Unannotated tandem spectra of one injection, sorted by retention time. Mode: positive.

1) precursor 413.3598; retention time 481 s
231.173 = 100.0
395.249 = 34.0
315.134 = 16.3
213.146 = 15.1
160.095 = 14.1
232.183 = 13.8
396.270 = 9.5
269.146 = 8.8
377.262 = 6.9
159.102 = 6.6
251.168 = 6.3
297.192 = 5.3
229.145 = 5.1
161.068 = 4.9
289.169 = 4.5
312.196 = 4.2
211.133 = 3.9
352.245 = 3.7

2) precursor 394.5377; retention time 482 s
333.211 = 100.0
335.204 = 30.0
334.190 = 23.2
377.229 = 15.5
376.241 = 11.8
375.311 = 8.4
378.242 = 8.2
299.201 = 6.3
336.064 = 5.7
375.031 = 5.1
240.263 = 4.6
317.148 = 4.5
143.137 = 4.1
239.242 = 3.6
331.039 = 3.5
356.032 = 3.4
315.311 = 3.4
173.039 = 3.3

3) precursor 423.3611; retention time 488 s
404.191 = 100.0
295.103 = 76.1
351.052 = 56.0
405.212 = 50.6
369.119 = 42.7
363.199 = 29.4
309.071 = 29.0
403.124 = 21.1
312.276 = 20.3
223.086 = 18.9
407.262 = 18.5
362.033 = 17.9
377.184 = 17.0
311.088 = 16.7
333.199 = 14.4
277.127 = 12.5
361.148 = 12.5
241.102 = 12.3

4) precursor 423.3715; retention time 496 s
405.237 = 100.0
387.274 = 33.6
406.244 = 31.9
404.181 = 29.1
310.034 = 29.0
388.272 = 25.5
359.174 = 14.6
295.104 = 14.5
363.227 = 14.1
369.114 = 13.6
361.220 = 13.3
362.212 = 13.1
377.313 = 12.0
351.081 = 11.9
352.041 = 11.4
323.179 = 11.3
277.165 = 11.0
325.169 = 11.0

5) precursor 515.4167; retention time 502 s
497.249 = 100.0
292.091 = 42.8
498.258 = 38.6
335.103 = 26.4
454.236 = 24.2
293.103 = 22.6
436.231 = 19.6
311.095 = 17.3
353.116 = 14.9
479.252 = 13.3
499.220 = 9.3
455.212 = 8.3
346.228 = 7.9
496.279 = 6.8
336.164 = 6.7
351.096 = 5.3
333.086 = 5.0
437.261 = 4.2

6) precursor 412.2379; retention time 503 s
352.232 = 100.0
334.241 = 41.7
332.238 = 39.4
350.212 = 29.9
281.977 = 21.7
306.321 = 18.2
259.214 = 17.3
333.168 = 16.4
353.213 = 13.9
240.134 = 12.5
147.148 = 12.3
335.246 = 11.2
393.197 = 9.6
395.197 = 9.6
351.193 = 9.5
304.177 = 8.9
214.155 = 8.8
220.159 = 8.6

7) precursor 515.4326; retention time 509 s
497.280 = 100.0
498.262 = 48.4
292.094 = 47.8
454.218 = 46.0
293.076 = 34.5
311.116 = 29.4
436.228 = 25.2
335.130 = 24.2
496.261 = 20.9
455.240 = 17.6
393.182 = 13.8
479.226 = 11.7
353.123 = 10.0
499.242 = 9.3
480.253 = 9.0
346.263 = 8.2
456.212 = 7.7
457.273 = 7.3

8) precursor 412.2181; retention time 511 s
394.236 = 100.0
376.253 = 85.0
351.215 = 53.0
352.242 = 30.6
395.244 = 24.7
334.279 = 23.2
358.279 = 17.5
333.201 = 17.0
377.241 = 10.7
393.164 = 10.3
367.125 = 9.1
392.077 = 8.8
283.159 = 8.5
366.145 = 7.8
393.379 = 6.7
332.181 = 6.5
350.312 = 6.4
315.187 = 6.2

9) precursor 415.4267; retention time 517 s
119.096 = 100.0
295.046 = 21.1
397.122 = 16.1
370.228 = 15.6
133.063 = 13.6
277.010 = 12.8
120.099 = 10.8
371.314 = 8.5
279.135 = 8.1
127.035 = 7.6
247.095 = 7.2
115.006 = 6.7
259.023 = 5.8
156.147 = 5.2
398.223 = 5.1
151.017 = 3.7
328.107 = 3.3
396.332 = 3.2

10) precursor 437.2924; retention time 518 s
161.100 = 100.0
418.264 = 50.0
303.128 = 42.9
419.328 = 29.9
378.356 = 22.1
420.127 = 15.3
299.113 = 13.8
162.107 = 13.7
407.163 = 13.5
375.150 = 11.8
272.991 = 10.8
304.131 = 10.5
317.128 = 9.0
309.208 = 8.2
335.022 = 7.8
417.428 = 7.4
399.293 = 6.8
409.084 = 6.2

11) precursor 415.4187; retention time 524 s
119.106 = 100.0
295.106 = 43.7
397.138 = 23.7
395.272 = 21.8
133.079 = 18.3
396.231 = 14.4
247.075 = 13.3
279.046 = 10.9
356.286 = 9.1
398.137 = 7.6
277.096 = 7.4
269.227 = 7.2
370.239 = 6.4
406.191 = 6.3
377.234 = 6.0
271.165 = 5.9
316.144 = 5.4
127.151 = 5.4

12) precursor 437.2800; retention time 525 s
161.098 = 100.0
418.261 = 68.2
419.169 = 46.4
417.292 = 45.9
303.098 = 43.8
420.258 = 27.7
375.228 = 24.1
221.061 = 21.3
376.180 = 19.8
378.284 = 17.5
366.087 = 16.1
379.250 = 14.7
377.377 = 13.8
401.283 = 13.6
420.884 = 13.1
276.088 = 12.1
158.040 = 11.6
421.153 = 11.5

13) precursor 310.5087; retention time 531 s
292.247 = 100.0
293.243 = 21.3
257.228 = 16.3
275.259 = 8.3
274.230 = 5.9
145.088 = 5.8
159.134 = 3.7
131.166 = 3.6
173.103 = 3.4
231.116 = 3.2
133.119 = 3.1
215.256 = 3.1
149.136 = 3.0
201.113 = 2.9
258.203 = 2.8
147.107 = 2.8
163.158 = 2.8
203.163 = 2.5

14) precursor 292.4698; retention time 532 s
274.203 = 100.0
135.121 = 41.8
262.207 = 41.3
257.247 = 37.2
245.240 = 25.7
120.145 = 25.6
231.204 = 24.8
149.131 = 24.8
117.083 = 17.7
131.169 = 16.3
150.181 = 16.1
159.123 = 16.0
275.169 = 14.9
175.160 = 14.1
145.122 = 13.7
166.158 = 13.2
201.133 = 12.8
249.212 = 11.9

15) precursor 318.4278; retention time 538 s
300.254 = 100.0
282.275 = 62.0
301.279 = 25.4
264.257 = 8.5
265.224 = 7.8
283.245 = 7.2
270.254 = 4.6
252.234 = 2.4
266.154 = 1.6
255.209 = 1.6
133.061 = 1.4
282.898 = 1.4
139.116 = 1.2
302.150 = 1.2
247.252 = 1.2
236.147 = 1.2
267.022 = 1.0
253.197 = 1.0

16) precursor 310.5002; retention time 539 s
292.239 = 100.0
293.202 = 25.5
257.185 = 20.1
274.303 = 14.2
291.102 = 10.3
275.261 = 8.4
219.220 = 6.6
216.116 = 6.0
149.103 = 5.6
145.015 = 5.5
123.106 = 5.4
215.086 = 5.1
254.173 = 4.5
163.022 = 3.7
205.147 = 3.7
235.222 = 3.6
282.076 = 3.6
208.147 = 3.6

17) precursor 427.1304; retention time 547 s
245.180 = 100.0
173.077 = 39.8
407.259 = 36.3
408.211 = 28.4
278.077 = 23.0
174.128 = 16.6
333.240 = 15.2
231.133 = 12.9
410.299 = 12.5
315.221 = 12.3
409.177 = 11.0
243.172 = 10.6
365.241 = 10.0
260.070 = 8.7
262.130 = 8.4
316.176 = 8.3
317.194 = 7.8
246.140 = 6.4

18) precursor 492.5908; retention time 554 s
474.278 = 100.0
456.286 = 38.8
475.261 = 27.2
457.227 = 10.4
476.343 = 7.9
276.092 = 5.5
473.336 = 4.2
294.087 = 3.6
458.372 = 3.1
438.256 = 2.5
290.009 = 1.9
326.084 = 1.7
411.960 = 1.7
439.354 = 1.6
475.957 = 1.6
258.195 = 1.5
278.045 = 1.5
430.229 = 1.2

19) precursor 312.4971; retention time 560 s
294.212 = 100.0
295.233 = 12.2
266.187 = 11.5
277.259 = 7.8
293.121 = 5.4
168.013 = 4.2
296.318 = 4.2
276.338 = 3.7
223.067 = 2.0
267.213 = 1.9
293.307 = 1.8
249.147 = 1.7
275.118 = 1.7
203.121 = 1.7
265.143 = 1.5
152.055 = 1.5
167.206 = 1.3
175.114 = 1.3

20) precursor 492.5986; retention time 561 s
474.313 = 100.0
476.281 = 59.1
456.298 = 48.9
475.282 = 39.5
457.255 = 17.4
184.063 = 11.8
431.355 = 9.5
473.353 = 7.8
473.086 = 7.7
393.336 = 7.0
289.990 = 6.2
276.128 = 5.0
475.933 = 4.9
432.091 = 4.8
413.410 = 4.4
367.279 = 4.2
294.084 = 4.0
458.326 = 3.9

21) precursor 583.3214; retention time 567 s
361.204 = 100.0
523.125 = 23.8
362.235 = 20.8
291.143 = 17.5
249.065 = 13.8
203.085 = 12.9
315.243 = 8.3
223.020 = 7.5
305.156 = 7.1
385.045 = 6.8
524.234 = 5.7
263.094 = 5.4
231.074 = 5.2
243.208 = 5.2
265.087 = 4.9
325.246 = 4.3
420.798 = 3.8
421.185 = 3.5

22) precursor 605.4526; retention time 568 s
545.218 = 100.0
546.181 = 32.3
443.188 = 11.1
383.207 = 9.5
547.188 = 6.2
384.165 = 2.5
385.201 = 1.4
444.142 = 1.3
544.244 = 1.1

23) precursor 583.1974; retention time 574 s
361.183 = 100.0
522.995 = 25.1
362.174 = 24.9
247.061 = 23.4
524.133 = 17.0
291.114 = 16.8
523.195 = 15.2
203.070 = 14.6
564.325 = 13.2
249.032 = 12.7
565.210 = 12.1
359.161 = 11.5
385.061 = 10.5
343.229 = 8.9
563.191 = 8.6
219.213 = 8.1
536.113 = 7.7
317.233 = 7.4

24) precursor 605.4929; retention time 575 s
545.218 = 100.0
546.186 = 24.6
588.269 = 10.4
443.210 = 8.3
383.236 = 7.5
547.164 = 7.4
544.146 = 6.5
586.296 = 6.5
544.349 = 5.3
546.327 = 3.2
574.155 = 2.8
447.055 = 2.8
587.106 = 2.7
542.535 = 2.5
573.329 = 2.5
326.116 = 2.4
589.359 = 2.4
532.210 = 2.3

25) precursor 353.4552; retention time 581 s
335.228 = 100.0
265.122 = 40.3
336.191 = 31.0
151.142 = 22.2
137.156 = 12.1
205.155 = 10.6
237.141 = 10.5
251.140 = 10.2
317.224 = 9.6
123.142 = 9.2
173.084 = 8.0
154.960 = 7.9
179.080 = 7.9
165.120 = 7.6
247.175 = 7.2
201.166 = 6.7
127.079 = 6.6
299.134 = 6.2

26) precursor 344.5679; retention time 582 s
300.269 = 100.0
326.297 = 50.4
282.273 = 44.5
301.304 = 21.6
283.266 = 11.2
327.239 = 10.4
308.293 = 8.5
265.207 = 4.4
309.344 = 4.4
266.284 = 2.7
270.247 = 2.4
325.200 = 2.2
185.973 = 1.8
329.237 = 1.7
314.055 = 1.6
278.178 = 1.6
294.365 = 1.5
157.084 = 1.4

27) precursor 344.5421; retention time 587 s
300.312 = 100.0
326.238 = 86.9
282.295 = 68.0
327.148 = 14.4
308.288 = 14.0
120.088 = 8.1
325.107 = 7.9
244.991 = 7.8
227.235 = 6.8
301.263 = 6.5
297.166 = 6.4
240.206 = 6.1
283.239 = 5.9
301.066 = 5.7
327.315 = 5.3
325.315 = 5.0
244.229 = 4.8
298.197 = 4.6

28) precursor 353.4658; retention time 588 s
335.235 = 100.0
336.288 = 79.6
265.172 = 26.7
337.347 = 14.3
317.163 = 12.5
151.143 = 10.1
293.207 = 8.9
137.164 = 8.4
251.235 = 8.4
147.113 = 8.2
165.177 = 8.1
307.223 = 7.9
127.072 = 7.8
334.110 = 6.4
289.222 = 6.2
177.143 = 5.7
187.166 = 5.6
331.974 = 5.3

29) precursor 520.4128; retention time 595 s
448.368 = 100.0
502.301 = 69.0
503.211 = 44.0
504.291 = 28.4
184.037 = 13.2
459.345 = 12.8
501.423 = 8.6
453.726 = 7.9
458.286 = 7.5
375.282 = 6.2
382.207 = 6.0
474.150 = 5.7
460.387 = 5.6
501.122 = 5.6
509.781 = 5.4
455.760 = 5.2
440.265 = 5.0
460.115 = 4.9

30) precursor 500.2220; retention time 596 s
482.361 = 100.0
483.338 = 50.4
244.172 = 15.1
484.439 = 7.3
481.405 = 5.0
356.321 = 4.7
480.418 = 3.8
171.137 = 3.5
245.156 = 2.8
355.432 = 2.6
154.081 = 2.3
262.171 = 2.2
373.359 = 2.2
465.271 = 1.8
489.729 = 1.6
312.249 = 1.4
487.375 = 1.4
355.180 = 1.3

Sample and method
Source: Fungi
MS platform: amaZon X
Preparation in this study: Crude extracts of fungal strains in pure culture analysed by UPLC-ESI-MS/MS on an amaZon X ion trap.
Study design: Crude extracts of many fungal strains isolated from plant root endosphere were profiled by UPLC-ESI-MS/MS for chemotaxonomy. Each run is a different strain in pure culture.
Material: crude extract of pure fungal culture
Setting: root endosphere isolate
Method: UPLC-ESI-MS/MS, amaZon X
Study: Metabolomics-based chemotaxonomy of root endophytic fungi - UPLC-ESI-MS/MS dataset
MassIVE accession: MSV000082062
